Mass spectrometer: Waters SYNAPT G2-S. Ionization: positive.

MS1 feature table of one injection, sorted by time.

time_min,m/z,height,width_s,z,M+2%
3.77,137.060,2.5e3,34,-,-
3.77,229.084,2.4e3,25,-,-
3.77,583.198,1.8e3,16,-,-
3.77,165.055,1.6e3,25,-,-
3.77,217.032,1.2e3,17,-,-
3.85,263.089,3.1e3,16,-,-
3.85,355.174,2.7e3,49,-,-
3.85,269.136,2.5e3,25,-,-
3.85,271.152,1.7e3,34,-,-
3.91,247.133,3.0e3,24,-,-
3.91,203.072,2.8e3,25,-,-
3.91,211.112,2.8e3,29,-,-
3.91,152.063,2.8e3,29,-,-
3.91,201.050,2.7e3,17,-,-
3.91,165.070,2.6e3,29,-,-
3.91,243.069,2.6e3,25,-,-
3.91,127.055,2.6e3,16,-,-
3.91,168.081,2.5e3,20,-,-
3.91,289.143,2.5e3,20,-,-
3.91,174.013,2.4e3,25,-,-
3.91,318.055,1.6e3,16,-,-
3.91,173.132,1.2e3,29,-,-
3.91,152.987,1.1e3,49,-,-
3.91,154.967,1.0e3,52,-,-
3.91,269.117,9.8e2,37,-,-
3.91,289.074,6.3e2,37,-,-
3.97,185.116,2.4e3,25,-,-
3.97,217.087,2.3e3,54,-,-
3.97,416.122,2.1e3,20,-,-
3.97,414.269,9.9e2,44,-,-
3.97,196.976,7.2e2,49,-,-
4.05,523.252,8.1e2,32,-,-
4.05,171.150,7.5e2,62,-,-
4.11,423.127,2.8e3,32,-,-
4.11,133.065,2.8e3,24,-,-
4.11,448.045,2.4e3,17,-,-
4.11,229.054,2.1e3,37,-,-
4.11,526.088,2.1e3,29,-,-
4.11,451.193,2.0e3,17,-,-
4.11,330.055,1.9e3,29,-,-
4.11,471.059,1.7e3,24,-,-
4.11,257.049,1.3e3,36,-,-
4.11,455.189,1.2e3,64,-,-
4.11,342.055,1.1e3,41,-,-
4.11,479.088,1.0e3,37,-,-
4.19,201.092,3.4e3,17,-,-
4.19,413.266,3.2e3,155,-,-
4.19,508.083,2.0e3,24,-,-
4.19,195.050,7.1e2,24,-,-
4.19,217.545,6.4e2,24,-,-
4.19,339.179,5.8e2,42,-,-
4.25,413.142,2.8e3,41,-,-
4.25,803.269,8.7e2,32,-,-
4.33,116.059,3.5e3,44,-,-
4.33,329.159,3.3e3,20,-,-
4.33,631.195,2.4e3,29,-,-
4.33,229.122,2.1e3,25,-,-
4.33,249.148,1.8e3,32,-,-
4.33,286.053,1.5e3,24,-,-
4.33,265.122,1.1e3,32,-,-
4.33,304.122,9.0e2,29,-,-
4.33,309.167,6.9e2,33,-,-
4.33,171.117,6.1e2,29,-,-
4.33,215.107,5.2e2,37,-,-
4.39,344.101,3.4e3,16,-,-
4.39,253.142,3.3e3,49,-,-
4.39,292.038,3.2e3,20,-,-
4.39,149.133,2.9e3,12,-,-
4.39,315.129,2.8e3,37,-,-
4.39,273.111,2.7e3,25,-,-
4.39,217.044,2.4e3,46,-,-
4.39,115.039,2.3e3,17,-,-
4.39,261.079,2.1e3,20,-,-
4.39,195.138,1.8e3,20,-,-
4.39,469.204,1.4e3,57,-,-
4.39,279.053,1.1e3,29,-,-
4.39,397.143,1.0e3,20,-,-
4.39,337.162,1.0e3,29,-,-
4.39,297.167,7.9e2,37,-,-
4.45,370.223,2.0e3,25,-,-
4.53,231.138,3.3e3,25,-,-
4.53,356.242,2.2e3,12,-,-
4.53,257.117,2.2e3,57,-,-
4.53,163.112,2.0e3,29,-,-
4.53,147.117,1.9e3,32,-,-
4.53,405.085,1.8e3,33,-,-
4.53,301.162,1.4e3,29,-,-
4.53,471.215,9.2e2,33,-,-
4.53,113.941,7.3e2,37,-,-
4.53,109.102,6.5e2,49,-,-
4.53,217.122,6.2e2,37,-,-
4.59,451.091,1.3e3,32,-,-
4.59,179.069,7.0e2,37,-,-
4.67,303.196,2.7e3,25,-,-
4.67,291.121,2.0e3,17,-,-
4.67,114.972,9.4e2,80,-,-
4.67,144.993,8.7e2,90,-,-
4.67,486.233,6.9e2,33,-,-
4.67,138.055,4.5e2,45,-,-
4.67,207.111,3.5e2,36,-,-
